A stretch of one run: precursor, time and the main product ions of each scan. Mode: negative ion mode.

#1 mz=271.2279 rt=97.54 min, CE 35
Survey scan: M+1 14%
STRONG: [197.2482, 235.2847, 253.0396]
WEAK: [92.9758, 123.1196, 143.1368, 165.0387, 169.1447, 177.0710, 183.1729, 203.0043, 214.0311, 243.0065, 255.2053]

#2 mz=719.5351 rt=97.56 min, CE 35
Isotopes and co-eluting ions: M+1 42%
STRONG: [659.5881]
WEAK: [660.5771]

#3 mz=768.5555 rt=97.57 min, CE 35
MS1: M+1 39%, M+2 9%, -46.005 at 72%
STRONG: [305.3363]
WEAK: [307.3704, 462.3852, 478.4260, 480.4117, 502.3652, 700.4748]

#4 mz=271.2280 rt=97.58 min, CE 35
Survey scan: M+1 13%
STRONG: [253.1982, 255.1078]
WEAK: [92.9915, 140.9304, 151.1696, 153.0431, 189.1059, 197.2387, 200.9788, 202.8961, 211.0904, 217.0248, 227.1238, 229.2406, 236.0983, 243.1312]

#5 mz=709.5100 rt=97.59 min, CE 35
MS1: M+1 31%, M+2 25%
STRONG: [659.6470]

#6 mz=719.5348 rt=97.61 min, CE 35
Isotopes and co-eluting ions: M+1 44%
STRONG: [659.5836]
WEAK: [660.5788]

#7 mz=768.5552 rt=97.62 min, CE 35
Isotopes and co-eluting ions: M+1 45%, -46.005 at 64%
STRONG: [305.3557]
WEAK: [281.1769, 307.3570, 480.2942, 700.5270]

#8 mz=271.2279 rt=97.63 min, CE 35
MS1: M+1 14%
STRONG: [253.1343, 255.1689]
WEAK: [136.8751, 167.1642, 196.9407, 199.0823, 204.8738, 213.2446, 227.2370, 229.1962, 234.9607, 242.9587]

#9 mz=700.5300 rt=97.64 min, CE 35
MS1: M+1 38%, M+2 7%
STRONG: [281.2704]
WEAK: [279.2014, 280.1731, 418.4686, 436.4556]

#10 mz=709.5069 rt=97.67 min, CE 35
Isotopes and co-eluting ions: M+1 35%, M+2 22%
STRONG: [659.6036]

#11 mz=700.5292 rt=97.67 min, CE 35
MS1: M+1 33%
STRONG: [281.2986]
WEAK: [279.3299, 418.3251, 436.4236]

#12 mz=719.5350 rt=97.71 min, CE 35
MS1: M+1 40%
STRONG: [660.5479, 661.6387]

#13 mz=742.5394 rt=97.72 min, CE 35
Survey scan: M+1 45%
STRONG: [281.2738, 282.2907]
WEAK: [279.3383, 283.3116, 307.2712, 478.5013, 479.4976, 480.5364]

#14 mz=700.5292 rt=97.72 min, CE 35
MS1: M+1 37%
STRONG: [281.3054]
WEAK: [279.3459, 418.3474, 436.4421, 654.5551]

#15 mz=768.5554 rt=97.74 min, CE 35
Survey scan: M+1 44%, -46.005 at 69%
STRONG: [305.3089]
WEAK: [281.1450, 284.2877, 306.2867, 307.3491, 479.5424, 480.2795, 481.3730, 700.8813, 701.8616]

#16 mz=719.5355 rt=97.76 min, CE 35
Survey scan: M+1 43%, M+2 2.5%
STRONG: [660.5472, 661.5921]

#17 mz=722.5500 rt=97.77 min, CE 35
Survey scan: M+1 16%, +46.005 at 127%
STRONG: [661.5831, 662.6830]

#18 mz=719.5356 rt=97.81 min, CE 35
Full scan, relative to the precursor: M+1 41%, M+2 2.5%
STRONG: [659.6027]

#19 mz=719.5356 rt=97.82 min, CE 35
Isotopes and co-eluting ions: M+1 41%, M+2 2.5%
STRONG: [660.6527, 661.6586]
WEAK: [659.9263]

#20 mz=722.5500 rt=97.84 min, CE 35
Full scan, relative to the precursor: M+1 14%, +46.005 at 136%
STRONG: [661.5891, 662.5912]

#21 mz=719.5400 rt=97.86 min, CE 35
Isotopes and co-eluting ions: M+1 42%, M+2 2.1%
STRONG: [659.5853]

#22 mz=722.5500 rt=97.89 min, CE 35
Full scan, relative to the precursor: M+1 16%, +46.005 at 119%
STRONG: [661.5810, 662.6040]

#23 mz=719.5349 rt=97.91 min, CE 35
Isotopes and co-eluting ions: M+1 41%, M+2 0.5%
STRONG: [659.6132]

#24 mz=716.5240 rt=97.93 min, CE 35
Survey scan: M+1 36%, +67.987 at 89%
STRONG: [253.2839, 255.3190, 281.3259, 283.2581]
WEAK: [452.3964, 478.2992, 480.4486, 663.7542, 698.5068, 699.7390]

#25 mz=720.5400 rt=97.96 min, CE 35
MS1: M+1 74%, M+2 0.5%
STRONG: [659.5550]
WEAK: [660.5641]

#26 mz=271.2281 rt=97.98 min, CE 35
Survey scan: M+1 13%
STRONG: [225.2384, 253.1960]
WEAK: [86.9766, 93.0134, 192.9215, 209.2254, 211.1802, 213.0645, 227.0020, 234.8455, 241.2006, 243.0733, 251.2878, 255.1548, 256.0425, 256.7930]

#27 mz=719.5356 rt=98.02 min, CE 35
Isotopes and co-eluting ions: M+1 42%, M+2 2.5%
STRONG: [659.5840]
WEAK: [660.5991]

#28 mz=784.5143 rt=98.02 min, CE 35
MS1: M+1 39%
STRONG: [697.5760]
WEAK: [279.3445, 281.2779, 283.3416, 415.2429, 417.2526, 419.3484, 435.2969, 437.2330, 454.1969, 696.7968, 716.6487, 748.6722]

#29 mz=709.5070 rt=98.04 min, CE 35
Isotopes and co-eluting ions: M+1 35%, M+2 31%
STRONG: [659.5850]

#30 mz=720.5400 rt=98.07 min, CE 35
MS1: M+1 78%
STRONG: [659.5823]
WEAK: [660.6003]

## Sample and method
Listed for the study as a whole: food metagenome, blank sample
Acquired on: LTQ-FT (Thermo Fisher Scientific)
Run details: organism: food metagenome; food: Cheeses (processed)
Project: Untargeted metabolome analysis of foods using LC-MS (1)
